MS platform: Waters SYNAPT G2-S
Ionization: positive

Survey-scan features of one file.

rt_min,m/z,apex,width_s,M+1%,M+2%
3.99,128.063,7.0e2,29,-,-
4.05,709.929,7.7e2,33,-,-
4.13,523.269,1.6e3,22,-,-
4.19,457.203,1.9e3,37,-,-
4.19,362.090,1.5e3,29,-,-
4.19,249.147,9.4e2,41,-,-
4.19,709.785,9.2e2,37,-,-
4.19,145.064,8.9e2,41,-,-
4.19,109.102,6.4e2,53,-,-
4.27,431.178,1.7e3,13,-,-
4.27,451.154,1.4e3,17,-,-
4.27,149.133,1.3e3,17,-,-
4.27,283.116,1.2e3,25,-,-
4.33,233.152,1.6e3,37,-,-
4.33,309.130,1.5e3,12,-,-
4.33,195.138,7.3e2,17,-,-
4.33,710.220,5.9e2,20,-,-
4.41,231.137,1.9e3,29,-,-
4.41,735.366,1.6e3,20,-,-
4.41,141.071,8.2e2,17,-,-
4.41,155.086,5.5e2,29,-,-
4.41,469.205,4.4e2,41,-,-
4.47,177.055,9.4e2,41,-,-
4.47,453.206,9.4e2,34,-,-
4.53,303.195,1.8e3,12,-,-
4.53,151.112,1.1e3,37,-,-
4.53,655.327,9.0e2,29,-,-
4.53,189.126,8.9e2,29,-,-
4.53,141.959,8.3e2,86,-,-
4.53,193.086,6.9e2,20,-,-
4.61,545.282,1.9e3,17,49,-
4.61,100.957,9.9e2,136,-,-
4.61,245.078,8.7e2,20,-,-
4.67,125.096,1.8e3,17,-,-
4.67,102.013,9.6e2,153,-,-
4.75,203.141,1.9e3,17,-,-
4.75,191.940,7.9e2,57,-,-
4.75,195.086,4.5e2,49,-,-
4.75,597.122,4.0e2,25,-,-
4.81,171.149,9.4e2,144,-,-
4.81,520.290,6.6e2,17,-,-
4.81,293.148,6.5e2,29,-,-
4.81,237.043,6.3e2,37,-,-
4.81,193.130,5.0e2,44,-,-
4.81,117.935,4.0e2,49,-,-
4.89,131.086,2.0e3,15,-,-
4.89,223.064,1.4e3,25,-,-
4.89,453.171,8.8e2,25,-,-
4.89,209.939,5.8e2,65,-,-
4.89,407.130,5.2e2,25,-,-
4.95,464.283,1.2e3,25,-,-
4.95,235.169,8.7e2,29,-,-
4.95,137.060,5.5e2,45,-,-
5.00,136.931,9.3e2,77,-,-
5.00,221.047,8.7e2,32,-,-
5.00,138.964,6.6e2,64,-,-
5.00,271.058,5.8e2,37,-,-
5.00,166.959,5.0e2,40,-,-
5.08,179.990,5.2e2,61,-,-
5.08,158.962,5.2e2,40,-,-
5.08,385.146,5.0e2,25,-,-
5.08,110.009,4.5e2,57,-,-
5.08,453.209,4.0e2,17,-,-
5.14,265.106,1.8e3,20,-,-
5.14,288.216,1.7e3,25,-,-
5.14,229.121,1.7e3,20,-,-
5.14,172.976,1.3e3,33,-,-
5.14,231.099,1.1e3,66,-,-
5.14,144.992,8.7e2,115,-,-
5.14,134.060,7.7e2,49,-,-
5.14,173.132,7.3e2,45,-,-
5.14,153.023,6.4e2,32,-,-
5.14,141.070,6.0e2,28,-,-
5.14,192.949,5.3e2,57,-,-
5.14,201.126,4.7e2,25,-,-
5.22,295.052,1.2e3,25,-,-
5.22,189.091,1.1e3,20,-,-
5.22,331.208,1.0e3,28,-,-
5.22,425.141,7.8e2,36,-,-
5.22,142.966,4.2e2,32,-,-
5.28,126.972,6.8e2,86,-,-
5.28,195.069,6.1e2,25,-,-
5.28,185.115,3.8e2,24,-,-
5.36,195.912,1.7e3,94,-,-
5.36,401.177,1.6e3,17,-,-
5.36,245.893,1.0e3,20,-,-
5.36,112.956,7.0e2,65,-,-
5.36,167.917,6.8e2,74,-,-
5.36,250.899,6.7e2,54,-,-
5.36,184.885,6.6e2,69,-,-
5.36,236.939,5.9e2,74,-,-
5.36,209.929,4.2e2,20,-,-
5.42,140.068,1.6e3,86,-,-
5.42,363.144,1.2e3,15,-,-
5.42,567.297,1.2e3,33,-,-
5.42,203.070,1.2e3,15,-,-
5.42,208.944,9.7e2,20,-,-
5.42,141.984,7.5e2,66,-,-
5.42,151.923,6.1e2,69,-,-
5.48,245.077,1.6e3,57,-,-
5.56,689.105,1.3e3,12,-,-
5.62,486.232,1.6e3,33,-,-
5.70,621.108,1.7e3,21,-,-
5.85,611.352,1.9e3,30,-,-
5.91,719.397,1.9e3,17,-,-
5.91,702.360,1.5e3,55,-,-
5.91,827.404,1.3e3,30,-,-
5.91,632.334,1.3e3,51,-,-
5.91,693.363,1.2e3,47,-,-
5.91,679.352,1.0e3,34,-,-
5.97,107.086,2.0e3,88,-,-
5.97,489.081,1.8e3,33,-,-
6.05,105.070,2.0e3,92,-,-
6.05,744.405,1.5e3,22,-,-
6.05,132.102,1.3e3,47,-,-
6.05,489.481,1.1e3,17,-,-
6.11,129.069,1.8e3,63,-,-
6.20,109.101,1.8e3,47,-,-
6.20,233.153,1.7e3,50,-,-
6.20,128.062,1.7e3,75,-,-
6.20,229.086,1.3e3,26,-,-
6.20,169.102,1.1e3,17,-,-
6.20,251.179,1.0e3,21,-,-
6.26,317.211,1.7e3,54,-,-
6.26,367.209,1.5e3,50,-,-
6.26,141.070,1.3e3,64,-,-
6.26,130.050,1.3e3,38,-,-
6.34,189.091,1.7e3,59,-,-
6.34,171.117,1.2e3,62,-,-
6.34,185.133,1.1e3,67,-,-
6.40,229.157,1.5e3,51,-,-
6.40,175.148,1.4e3,91,-,-
6.40,165.070,1.3e3,55,-,-
6.40,157.101,1.2e3,59,-,-
6.40,407.203,8.8e2,30,-,-
6.46,273.184,2.0e3,42,-,-
6.46,237.184,1.8e3,30,-,-
6.46,203.143,1.8e3,63,-,-
6.46,135.081,1.5e3,58,-,-
6.46,163.112,1.4e3,38,-,-
6.46,427.193,1.0e3,42,-,-
6.55,118.066,1.9e3,63,-,-
6.55,191.143,9.9e2,43,-,-
6.61,193.122,1.9e3,59,-,-
6.61,563.353,1.4e3,33,-,-
6.69,173.132,1.8e3,104,-,-
6.69,409.219,1.8e3,50,-,-
6.69,301.141,1.7e3,47,-,-
6.69,175.112,1.7e3,50,-,-
6.69,259.131,1.4e3,71,-,-
6.69,275.200,1.2e3,58,-,-
6.69,389.193,1.2e3,50,-,-
6.69,195.138,1.2e3,84,-,-
6.75,249.146,1.9e3,12,-,-
6.75,361.162,1.1e3,38,-,-
6.75,331.151,8.6e2,46,-,-
6.83,561.339,1.9e3,26,-,-
6.83,363.177,1.8e3,63,-,-
6.83,403.245,1.8e3,21,-,-
6.83,277.177,1.7e3,38,-,-
6.83,333.241,1.7e3,34,-,-
6.83,333.167,1.5e3,33,-,-
6.83,291.194,1.4e3,51,-,-
6.83,547.358,1.3e3,33,-,-
6.83,545.343,1.2e3,29,-,-
6.83,277.216,1.2e3,50,-,-
6.83,321.258,1.1e3,33,-,-
6.83,215.179,9.7e2,37,-,-
6.83,543.329,8.5e2,26,-,-
6.83,299.126,8.0e2,49,-,-
6.89,333.204,1.9e3,50,-,-
6.89,323.145,1.9e3,71,-,-
6.89,311.219,1.8e3,21,-,-
6.89,337.198,1.5e3,24,-,-
6.89,371.182,1.4e3,29,-,-
6.89,455.224,1.0e3,24,-,-
6.89,416.236,1.0e3,26,-,-
6.89,467.223,7.6e2,29,-,-
6.95,365.193,1.9e3,76,-,-
6.95,330.263,1.9e3,17,-,-
6.95,354.262,1.7e3,21,-,-
6.95,361.197,1.3e3,58,-,-
7.03,217.122,1.6e3,88,-,-
7.03,631.343,1.5e3,25,-,-
7.03,321.204,1.4e3,41,-,-
7.03,365.229,1.3e3,33,-,-
7.03,609.361,1.2e3,26,-,-
7.03,199.148,1.1e3,67,-,-
7.03,308.207,9.8e2,21,-,-
7.03,227.143,8.9e2,29,-,-
7.03,123.117,6.8e2,34,-,-
7.09,252.160,1.3e3,22,-,-
7.09,194.118,8.9e2,163,-,-
7.09,303.229,7.8e2,24,-,-
7.09,167.038,5.5e2,54,-,-
7.17,319.226,1.6e3,34,-,-
7.17,251.095,1.2e3,21,-,-
7.17,193.158,7.5e2,37,-,-
7.17,277.110,7.4e2,42,-,-
7.23,344.080,1.0e3,20,-,-
